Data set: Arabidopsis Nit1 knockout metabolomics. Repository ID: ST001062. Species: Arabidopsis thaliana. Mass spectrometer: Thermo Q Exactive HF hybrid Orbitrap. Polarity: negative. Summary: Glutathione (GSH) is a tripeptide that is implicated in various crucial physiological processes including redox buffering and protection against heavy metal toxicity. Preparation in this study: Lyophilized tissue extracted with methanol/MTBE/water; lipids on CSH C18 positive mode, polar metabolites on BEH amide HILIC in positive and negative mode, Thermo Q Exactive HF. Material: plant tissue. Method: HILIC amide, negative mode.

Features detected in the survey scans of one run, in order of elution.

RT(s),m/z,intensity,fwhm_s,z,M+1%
350,544.168,1.7e6,3,1,28
350,133.013,1.4e6,12,-,-
350,561.158,1.0e6,3,1,22
350,534.139,3.5e5,3,-,-
350,594.151,2.9e5,3,-,-
351,94.980,1.2e6,2,-,-
351,287.008,7.1e5,3,1,10
351,72.992,5.4e5,2,-,-
351,189.857,4.0e5,4,-,-
351,378.083,2.8e5,3,1,17
352,99.008,2.1e6,9,1,5
352,185.031,1.3e6,9,1,6
352,214.880,5.8e5,4,-,-
352,85.028,4.9e5,4,-,-
352,256.020,4.5e5,11,-,-
352,365.124,3.7e5,6,1,22
352,197.807,3.3e5,4,-,-
352,347.026,2.9e5,8,1,17
352,214.056,2.5e5,5,-,-
352,241.899,2.5e5,4,-,-
352,225.061,2.4e5,9,-,-
352,195.810,2.2e5,5,-,-
352,197.066,2.4e6,4,1,7
352,255.019,1.4e6,23,-,-
352,228.037,1.0e6,9,1,7
352,179.055,9.6e5,10,1,6
352,535.146,6.7e5,3,1,26
352,133.049,5.2e5,3,-,-
352,187.037,3.9e5,4,-,-
352,103.002,3.8e5,4,-,-
352,208.985,3.5e5,7,-,-
352,116.927,3.5e5,11,-,-
352,142.025,2.9e5,9,-,-
352,136.862,2.2e5,9,-,-
353,111.008,1.1e6,8,-,-
353,187.860,6.2e5,4,-,-
353,146.965,5.1e5,3,-,-
353,215.032,4.3e5,6,1,5
353,242.052,3.9e5,9,-,-
353,374.059,1.8e6,3,1,11
353,134.864,4.3e5,9,-,-
353,424.050,2.6e5,5,1,15
354,72.992,5.4e5,6,-,-
354,133.049,4.9e5,4,-,-
354,656.148,4.3e5,3,1,35
354,103.002,3.4e5,3,-,-
354,121.028,2.7e5,3,-,-
354,113.023,2.6e5,11,-,-
355,339.107,2.6e6,5,1,20
355,191.019,1.8e6,12,1,8
355,101.023,6.2e5,7,-,-
355,218.030,2.1e5,10,-,-
355,99.007,1.2e6,3,-,-
355,533.167,7.3e5,2,1,40
355,223.120,3.9e5,1,-,-
356,132.867,6.9e5,10,-,-
356,121.028,1.9e6,2,-,-
357,701.134,7.3e5,3,1,34
357,231.931,6.8e5,6,-,-
357,717.109,5.9e5,2,1,23
357,223.981,3.1e5,5,-,-
357,440.084,2.8e5,3,-,-
357,436.971,2.3e5,3,-,-
357,121.028,3.5e6,3,1,7
357,208.037,3.3e6,6,1,12
357,164.047,3.2e6,5,1,11
357,438.998,2.0e6,7,1,27
357,207.029,1.5e6,3,-,-
357,193.013,1.2e6,5,-,-
357,179.071,8.7e5,3,-,-
357,371.135,8.4e5,2,-,-
357,135.044,5.5e5,4,-,-
357,85.020,5.1e5,6,-,-
357,348.072,4.6e5,4,-,-
357,100.003,4.3e5,4,-,-
357,346.829,4.3e5,5,-,-
357,331.574,4.2e5,3,-,-
357,68.006,3.9e5,4,-,-
357,519.100,3.8e5,3,-,-
357,147.029,3.6e5,13,-,-
357,93.033,3.3e5,3,-,-
357,147.044,3.3e5,5,-,-
357,132.020,3.2e5,3,-,-
357,219.047,2.8e5,4,-,-
357,480.000,2.3e5,3,-,-
357,222.145,2.3e5,2,-,-
358,71.012,3.5e6,5,1,3
358,84.769,3.4e6,6,-,-
358,321.062,2.5e6,6,1,27
358,96.959,1.8e6,2,-,-
358,75.462,1.8e6,4,-,-
358,163.039,1.0e6,5,1,18
358,337.150,8.5e5,2,-,-
358,85.019,7.7e5,6,-,-
358,75.463,7.7e5,2,-,-
358,75.573,5.6e5,4,-,-
358,71.011,5.6e5,6,-,-
358,169.788,5.4e5,3,-,-
358,346.825,4.4e5,4,-,-
358,337.357,4.3e5,3,-,-
